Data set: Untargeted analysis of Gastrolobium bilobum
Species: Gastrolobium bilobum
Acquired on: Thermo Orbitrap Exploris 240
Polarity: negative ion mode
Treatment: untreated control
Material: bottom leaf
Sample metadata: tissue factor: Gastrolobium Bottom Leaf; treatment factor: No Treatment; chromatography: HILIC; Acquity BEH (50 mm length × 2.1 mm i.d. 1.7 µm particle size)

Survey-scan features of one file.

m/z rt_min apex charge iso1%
466.1934 0.43 5.7e4 - -
247.9175 0.43 2.6e5 - -
193.9108 0.43 1.3e5 - -
260.8974 0.43 9.1e4 - -
370.1254 0.43 6.7e4 - -
303.8869 0.43 2.8e5 - -
63.9926 0.43 2.7e5 - -
286.8968 0.43 2.7e5 - -
162.9138 0.43 2.0e5 - -
438.2348 0.43 1.8e5 - -
62.9854 0.43 1.7e5 - -
209.9492 0.43 9.1e4 - -
364.1235 0.43 8.9e4 - -
421.1545 0.43 8.5e4 - -
121.0295 0.43 7.8e4 - -
236.9527 0.43 5.3e4 - -
315.9304 0.43 6.0e5 - -
263.0158 0.43 3.1e5 - -
259.8777 0.43 2.7e5 - -
227.0563 0.43 1.5e5 - -
334.8837 0.43 1.2e5 - -
246.9274 0.43 1.0e5 - -
163.9120 0.43 7.8e4 - -
297.1531 0.43 7.6e4 - -
165.8946 0.43 6.0e4 - -
50.0224 0.44 2.3e5 - -
169.0215 0.44 1.4e5 - -
278.8650 0.44 1.3e5 - -
258.9018 0.44 1.3e5 - -
402.8380 0.44 9.9e4 - -
191.0198 0.44 9.2e4 - -
126.9050 0.44 6.7e4 - -
387.8442 0.44 6.0e4 - -
268.0149 0.44 5.0e4 - -
225.9360 0.44 5.0e4 - -
249.8489 0.44 3.7e5 - -
337.8788 0.44 1.3e5 - -
237.8864 0.44 1.2e5 - -
378.1410 0.44 1.1e5 - -
368.9662 0.44 1.0e5 - -
